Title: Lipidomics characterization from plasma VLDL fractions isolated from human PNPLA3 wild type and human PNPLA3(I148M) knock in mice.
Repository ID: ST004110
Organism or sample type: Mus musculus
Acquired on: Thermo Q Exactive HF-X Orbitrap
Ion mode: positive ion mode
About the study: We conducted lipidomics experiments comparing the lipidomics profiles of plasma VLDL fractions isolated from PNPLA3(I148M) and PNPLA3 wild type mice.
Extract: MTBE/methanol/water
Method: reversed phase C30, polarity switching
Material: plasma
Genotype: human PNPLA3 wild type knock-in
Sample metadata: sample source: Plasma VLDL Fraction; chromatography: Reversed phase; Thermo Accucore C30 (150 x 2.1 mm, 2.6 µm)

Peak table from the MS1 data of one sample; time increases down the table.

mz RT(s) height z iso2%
366.1881 1524 2.7e5 - -
320.1827 1524 2.6e5 - -
437.2250 1524 2.6e5 - -
317.2082 1524 2.4e5 - -
277.0692 1524 2.3e5 - -
340.2086 1524 2.1e5 - -
417.3334 1524 2.1e5 - -
365.1551 1524 2.0e5 - -
294.1922 1524 1.9e5 - -
319.2602 1524 1.7e5 - -
257.1358 1524 1.7e5 - -
412.3181 1525 3.9e5 - -
289.1165 1525 3.9e5 - -
236.1505 1525 3.7e5 - -
352.2084 1525 3.6e5 - -
467.2358 1525 3.5e5 - -
333.2030 1525 3.5e5 - -
321.2394 1525 3.5e5 - -
233.1758 1525 3.4e5 - -
230.1862 1525 3.4e5 - -
305.1716 1525 3.4e5 - -
439.2410 1525 3.1e5 - -
349.1977 1525 3.1e5 - -
345.2395 1525 3.1e5 - -
393.1989 1525 3.0e5 - -
365.2291 1525 3.0e5 - -
273.0854 1525 3.0e5 - -
233.1396 1525 3.0e5 - -
322.1982 1525 2.9e5 - -
325.2342 1525 2.9e5 - -
469.2517 1525 2.9e5 - -
309.2394 1525 2.8e5 - -
338.1931 1525 2.8e5 - -
421.2309 1525 2.8e5 - -
451.2407 1525 2.7e5 - -
264.1815 1525 2.6e5 - -
334.1982 1525 2.4e5 - -
366.2248 1525 2.1e5 - -
348.1775 1525 2.1e5 - -
271.2124 1525 2.0e5 - -
347.1936 1525 1.9e5 - -
204.0881 1525 1.8e5 - -
301.2231 1525 4.0e5 - -
368.2033 1525 4.0e5 - -
305.2081 1525 3.8e5 - -
242.1725 1525 3.8e5 - -
234.1346 1525 3.6e5 - -
251.1613 1525 3.2e5 - -
250.1660 1525 3.0e5 - -
327.2136 1525 3.0e5 - -
403.3178 1525 3.0e5 - -
350.1934 1525 2.8e5 - -
347.2185 1525 2.8e5 - -
281.2081 1525 2.7e5 - -
308.1824 1525 2.7e5 - -
317.1933 1525 2.6e5 - -
315.2390 1525 2.4e5 - -
220.1556 1525 2.4e5 - -
423.2462 1525 2.4e5 - -
362.1927 1525 2.4e5 - -
257.1970 1525 2.4e5 - -
254.1973 1525 2.3e5 - -
277.1767 1525 2.3e5 - -
355.2449 1525 2.3e5 - -
303.1926 1525 2.2e5 - -
393.2355 1525 2.1e5 - -
353.2657 1525 1.8e5 - -
303.2177 1525 1.6e5 - -
251.1979 1525 1.6e5 - -
307.2238 1527 3.7e5 - -
334.2430 1527 2.4e5 - -
256.0867 1527 2.3e5 - -
259.0698 1527 2.1e5 - -
269.0646 1527 1.8e5 - -
307.2489 1527 1.7e5 - -
379.0135 1527 2.2e5 - -
283.0802 1527 1.8e5 - -
303.2288 1527 1.5e5 - -
296.1911 1527 1.4e5 - -
291.1926 1528 3.6e5 - -
266.1974 1528 3.2e5 - -
201.1711 1528 2.7e5 - -
216.1455 1528 2.4e5 - -
257.0904 1528 1.7e5 - -
268.1097 1528 1.2e5 - -
321.1780 1529 2.1e5 - -
384.2865 1529 2.1e5 - -
333.2144 1529 1.7e5 - -
259.1400 1529 1.7e5 - -
349.1728 1529 1.3e5 - -
349.2706 1530 3.6e5 - -
259.1874 1530 3.5e5 - -
273.1920 1530 3.1e5 - -
245.1070 1530 2.9e5 - -
360.1578 1530 2.5e5 - -
247.1763 1530 2.0e5 - -
296.2076 1530 1.9e5 - -
231.1815 1530 1.6e5 - -
387.2861 1530 1.3e5 - -
284.2076 1530 1.2e5 - -
305.2334 1531 2.2e5 - -
317.1829 1531 1.6e5 - -
363.1541 1531 1.6e5 - -
259.1299 1531 1.6e5 - -
270.1922 1531 1.6e5 - -
266.2419 1531 1.5e5 - -
296.1827 1531 1.4e5 - -
202.1914 1531 1.3e5 - -
268.2211 1531 1.3e5 - -
371.2151 1531 1.2e5 - -
316.1507 1532 2.6e5 - -
289.2020 1532 2.1e5 - -
314.1928 1532 2.0e5 - -
225.1990 1532 1.5e5 - -
244.0856 1532 1.2e5 - -
328.2086 1532 1.1e5 - -
268.1960 1533 2.2e5 - -
260.1832 1533 1.4e5 - -
272.1832 1533 1.4e5 - -
252.2262 1534 1.7e5 - -
231.1564 1534 1.2e5 - -
233.1142 1534 1.2e5 - -
315.2140 1534 1.0e5 - -
230.1611 1535 2.7e5 - -
359.2149 1535 2.3e5 - -
383.2513 1535 2.2e5 - -
385.2306 1535 1.2e5 - -
248.1615 1535 2.0e5 - -
274.1655 1535 2.0e5 - -
259.1764 1535 1.8e5 - -
225.2333 1535 1.7e5 - -
225.1955 1535 1.5e5 - -
262.1657 1535 1.4e5 - -
242.0795 1535 1.2e5 - -
341.2043 1535 1.0e5 - -
294.1670 1537 2.9e5 - -
302.1930 1537 2.6e5 - -
208.1554 1537 1.2e5 - -
267.1437 1537 1.0e5 - -
204.1537 1537 1.0e5 - -
301.1977 1537 2.4e5 - -
214.1662 1537 1.8e5 - -
306.1670 1537 1.3e5 - -
225.2065 1537 1.0e5 - -
300.0240 1538 1.0e5 - -
324.2136 1538 9.2e4 - -
468.3891 1538 9.1e4 - -
217.1547 1539 1.2e5 - -
241.1223 1539 1.0e5 - -
369.2356 1539 9.4e4 - -
242.1611 1540 3.7e5 - -
237.2072 1540 2.6e5 - -
261.1665 1540 1.6e5 - -
214.0498 1540 1.1e5 - -
255.0853 1540 9.2e4 - -
308.1265 1541 1.2e5 - -
212.1138 1541 1.2e5 - -
262.1212 1541 1.1e5 - -
323.9312 1542 1.6e5 - -
225.0549 1542 1.2e5 - -
342.9622 1542 9.4e4 - -
316.0015 1543 2.7e5 - -
296.1091 1544 2.3e5 - -
399.2444 1544 1.8e5 - -
204.0552 1544 1.3e5 - -
239.1609 1544 1.3e5 - -
337.2093 1544 1.0e5 - -
373.2308 1544 9.4e4 - -
247.0496 1545 3.0e5 - -
296.9705 1545 2.7e5 - -
250.1036 1545 2.2e5 - -
227.1972 1545 1.9e5 - -
353.1236 1546 2.1e5 - -
419.1158 1546 1.2e5 - -
245.0808 1546 1.1e5 - -
376.1639 1547 1.3e5 - -
255.9439 1547 9.2e4 - -
226.0498 1549 1.2e5 - -
246.0517 1550 1.2e5 - -
255.1116 1554 9.8e4 - -
303.1321 1555 9.7e4 - -
291.1122 1557 1.1e5 - -
223.0149 1559 1.9e5 - -
242.0453 1560 1.1e5 - -
277.0693 1560 9.6e4 - -
224.0678 1561 2.0e5 - -
371.1698 1571 1.7e5 - -
291.0573 1572 1.2e5 - -
417.1754 1574 2.5e5 1 38
400.3218 1632 3.9e5 - -
723.6013 1632 3.8e5 - -
227.0097 1632 3.8e5 - -
267.1812 1632 3.8e5 - -
331.1722 1632 3.7e5 - -
259.1399 1632 3.6e5 - -
223.1190 1632 3.6e5 - -
230.1243 1632 3.5e5 - -
263.1248 1632 3.5e5 - -
211.0927 1632 3.5e5 - -
221.1397 1632 3.4e5 - -
254.1247 1632 3.4e5 - -
260.1352 1632 3.3e5 - -
241.1659 1632 3.3e5 - -
476.3065 1632 3.3e5 - -
368.3157 1632 3.3e5 - -
370.3316 1632 3.1e5 - -
301.1615 1632 3.0e5 - -
333.1880 1632 3.0e5 - -
240.1452 1632 2.9e5 - -
452.3581 1632 2.9e5 - -
243.1450 1632 2.8e5 - -
317.1566 1632 2.8e5 - -
237.1346 1632 2.7e5 - -
246.1200 1632 2.6e5 - -
252.1446 1632 2.6e5 - -
246.1014 1632 2.6e5 - -
220.9345 1632 2.6e5 - -
214.0498 1632 2.6e5 - -
251.1252 1632 2.6e5 - -
210.1601 1632 2.5e5 - -
270.1556 1632 2.5e5 - -
345.1883 1632 2.5e5 - -
289.1612 1632 2.4e5 - -
542.4265 1632 2.4e5 - -
266.2225 1632 2.4e5 - -
211.1440 1632 2.4e5 - -
339.1767 1632 2.4e5 - -
225.1600 1632 2.4e5 - -
359.1673 1632 2.4e5 - -
200.9958 1632 2.3e5 - -
253.1407 1632 2.2e5 - -
393.3204 1632 2.2e5 - -
327.2012 1632 2.2e5 - -
776.5736 1632 2.2e5 - -
689.5242 1632 2.1e5 - -
327.1772 1632 2.1e5 - -
228.2686 1632 2.1e5 - -
265.1657 1632 2.1e5 - -
222.1347 1632 2.1e5 - -
297.1664 1632 2.0e5 - -
207.1492 1632 2.0e5 - -
377.3255 1632 2.0e5 - -
254.1608 1632 2.0e5 - -
313.1619 1632 2.0e5 - -
341.1932 1632 2.0e5 - -
257.1606 1632 1.9e5 - -
228.1455 1632 1.9e5 - -
373.9628 1632 1.8e5 - -
241.1292 1632 1.8e5 - -
248.1350 1632 1.8e5 - -
520.3330 1632 1.8e5 - -
229.1545 1632 1.8e5 - -
279.1813 1632 1.7e5 - -
269.1608 1632 1.7e5 - -
309.1303 1632 1.7e5 - -
265.2021 1632 1.7e5 - -
215.1390 1632 1.6e5 - -
586.4523 1632 1.6e5 - -
293.1720 1632 1.6e5 - -
255.1450 1632 1.6e5 - -
240.1528 1632 1.6e5 - -
216.1455 1632 1.6e5 - -
265.0033 1632 1.6e5 - -
295.1515 1632 1.5e5 - -
244.1655 1632 1.5e5 - -
258.1561 1632 1.5e5 - -
201.0083 1729 1.9e5 - -
286.0246 1729 1.4e5 - -
443.3344 1734 1.9e5 - -
487.3606 1734 1.6e5 - -
415.3028 1734 1.5e5 - -
305.1570 1734 1.2e5 - -
429.3188 1734 1.2e5 - -
223.9884 1734 1.1e5 - -
